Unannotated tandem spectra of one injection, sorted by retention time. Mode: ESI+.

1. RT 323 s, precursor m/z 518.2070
107.0487 6
131.0865 8
150.0908 100
157.0973 7
159.1156 21
172.0759 18
172.0936 10
173.1294 6
183.1187 11
185.1050 11
197.0212 8
213.0981 12
226.0928 7
253.1562 10
274.0921 25
297.1445 17
305.0970 10
334.1377 18

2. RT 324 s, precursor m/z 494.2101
93.0696 6
137.0603 6
159.1161 3
185.0957 4
199.1119 34
201.1272 11
210.1023 4
217.1222 4
227.1065 55
232.0969 7
245.1170 100
250.1074 54
354.1326 4
414.1640 4
458.1945 9
476.2069 24
494.2168 36

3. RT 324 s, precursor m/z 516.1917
150.0905 5
159.1180 5
245.1155 3
272.0895 100
472.2089 82
516.1975 77

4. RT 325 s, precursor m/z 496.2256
150.0909 38
159.1167 16
196.0965 71
199.1117 16
201.1269 9
227.1067 57
237.1275 13
245.1169 37
255.1381 23
265.1218 16
278.1017 10
283.1327 57
301.1439 21
432.2158 15
434.2315 12
460.2122 63
478.2222 100
496.2328 40

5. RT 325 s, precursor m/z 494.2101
93.0695 4
137.0589 5
159.1181 5
199.1122 37
201.1272 15
210.1044 5
217.1229 4
227.1065 70
232.0962 6
245.1167 100
250.1078 54
330.1315 3
354.1341 5
458.1962 8
476.2059 28
494.2170 48

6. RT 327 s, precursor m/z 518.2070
119.0497 15
119.0869 18
122.0458 14
132.0579 13
142.0790 15
150.0911 100
159.1152 28
172.0725 21
186.2148 13
215.0913 14
218.0764 13
235.0589 12
238.1312 10
253.1563 22
256.0902 12
297.1440 45
313.1362 16
331.1278 12

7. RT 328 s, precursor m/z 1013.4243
518.2136 100
519.2186 15
520.2242 10
1013.4333 32

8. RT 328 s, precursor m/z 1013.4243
172.0721 7
235.1440 5
253.1562 14
279.1358 7
297.1460 44
341.1336 13
472.2098 4
473.2093 5
474.2253 28
475.2255 7
476.2037 8
488.1974 5
516.2006 7
517.2007 5
518.2145 100
519.2189 16
520.1959 6
520.2246 9

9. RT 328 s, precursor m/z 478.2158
159.0791 16
196.0956 13
201.1268 9
227.1057 39
228.1108 9
229.0599 12
229.1090 18
255.1348 16
265.1173 15
283.1313 31
301.1374 9
356.1442 10
432.2224 19
434.2296 10
438.2210 10
460.1664 12
460.2101 54
478.2191 100

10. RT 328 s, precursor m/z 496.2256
150.0912 34
159.1172 25
196.0966 89
199.1111 13
222.0761 10
227.1060 58
237.1260 15
245.1166 50
255.1375 28
265.1222 28
278.1031 15
283.1334 63
301.1434 26
432.2136 10
434.2318 13
460.2119 60
478.2225 100
496.2316 54

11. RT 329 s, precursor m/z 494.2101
137.0582 5
159.1169 9
171.1160 4
173.1339 4
199.1120 35
201.1269 11
210.1043 6
227.1062 79
232.0962 13
245.1174 100
246.1181 4
250.1074 38
354.1325 7
458.1959 10
476.2064 42
494.2162 43

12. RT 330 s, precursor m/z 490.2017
213.1023 40
228.0767 4
440.1723 100
472.1976 12
490.2079 7

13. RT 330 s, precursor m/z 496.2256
150.0907 34
159.1174 15
196.0961 95
199.1112 12
201.1273 11
227.1057 56
237.1266 16
245.1165 41
255.1366 31
265.1226 27
278.1000 11
283.1329 57
301.1432 21
432.2172 14
434.2291 10
460.2114 56
478.2226 100
496.2323 48

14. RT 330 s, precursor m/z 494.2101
93.0689 4
159.1170 7
185.0967 4
199.1118 40
201.1260 17
210.1043 7
217.1218 5
227.1062 75
232.0961 17
245.1168 100
246.1212 5
250.1071 50
283.1331 5
414.1612 9
458.1923 14
459.1588 4
476.2056 39
494.2158 42

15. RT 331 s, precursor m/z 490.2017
213.1032 42
228.0771 4
440.1727 100
472.1986 13
490.2087 7

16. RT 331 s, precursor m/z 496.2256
150.0912 28
159.1169 20
196.0969 64
199.1121 11
201.1265 8
211.1487 8
227.1077 34
237.1262 11
245.1174 26
255.1376 23
265.1222 14
283.1337 41
301.1441 18
432.2161 13
434.2310 12
450.2274 10
460.2119 54
478.2221 100

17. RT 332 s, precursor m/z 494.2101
159.1176 10
185.0953 6
199.1107 33
201.1268 19
210.1027 9
217.1225 5
227.1060 75
232.0963 9
245.1171 100
250.1068 49
414.1620 62
458.1529 10
458.1932 19
459.1600 28
476.1598 11
476.2053 46
477.2068 7
494.2169 30

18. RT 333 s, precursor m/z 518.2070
253.1553 17
279.1333 3
297.1450 100
323.1253 9
341.1334 20
474.2189 9
518.2120 26

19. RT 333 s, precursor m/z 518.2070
43.0542 27
109.0605 10
128.0729 11
150.0906 90
159.1181 8
172.0758 11
184.0935 13
185.1078 23
187.2251 16
196.1293 8
197.1035 38
201.0681 17
209.1358 19
253.1779 13
297.1438 100
297.7401 5
315.1266 7
398.1725 28

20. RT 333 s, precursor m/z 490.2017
213.1024 46
228.0759 5
440.1724 100
472.1978 14
490.2086 6

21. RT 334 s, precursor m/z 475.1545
74.0599 9
197.1070 9
199.0845 9
213.1009 10
214.1035 7
229.0600 9
229.0966 68
241.0603 13
257.0919 42
259.0697 7
259.1068 25
287.1021 100
383.1505 9
385.1643 15
413.1589 21
445.1493 17
457.1476 8
475.1603 27

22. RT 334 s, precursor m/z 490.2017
213.1024 37
228.0767 4
440.1717 100
441.1729 3
472.1978 11
490.2081 6

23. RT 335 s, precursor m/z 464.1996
137.0599 5
159.1160 4
199.1116 37
201.1274 9
220.0966 17
227.1065 69
245.1173 100
446.1958 13
464.2065 8

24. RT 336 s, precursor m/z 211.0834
167.0601 6
169.0753 35
193.0757 39
211.0861 100

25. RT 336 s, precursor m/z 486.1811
186.2215 2
199.1127 1
220.0918 1
223.1069 1
242.0781 13
320.0791 1
442.1965 18
443.1991 1
468.3659 1
486.1883 100

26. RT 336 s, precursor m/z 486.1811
159.1157 3
186.2210 6
223.0995 3
242.0778 100
323.1134 4
380.1096 4
442.1977 37
486.1869 33

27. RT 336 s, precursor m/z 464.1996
93.0697 3
137.0600 6
159.0799 3
185.0961 3
199.1121 41
201.1274 12
217.1219 4
220.0968 22
227.1063 83
245.1171 100
428.1868 5
446.1953 16
464.2054 10

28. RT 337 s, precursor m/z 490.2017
213.1024 40
228.0779 3
440.1707 100
472.1958 13
490.2069 9

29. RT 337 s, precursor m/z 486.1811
186.2213 9
187.2229 4
242.0785 100
442.1989 28
486.1875 32

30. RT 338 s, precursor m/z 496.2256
107.0490 11
150.0912 33
159.1167 37
183.1163 10
196.0964 57
199.1119 16
201.1270 17
211.1474 19
227.1055 33
239.1423 11
245.1163 24
255.1379 14
283.1326 35
340.1529 16
434.2318 69
460.2114 49
478.2212 100
496.2315 19

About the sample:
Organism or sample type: Penicillium atrosanguineum
Acquired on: 6545 Q-TOF LC/MS
Preparation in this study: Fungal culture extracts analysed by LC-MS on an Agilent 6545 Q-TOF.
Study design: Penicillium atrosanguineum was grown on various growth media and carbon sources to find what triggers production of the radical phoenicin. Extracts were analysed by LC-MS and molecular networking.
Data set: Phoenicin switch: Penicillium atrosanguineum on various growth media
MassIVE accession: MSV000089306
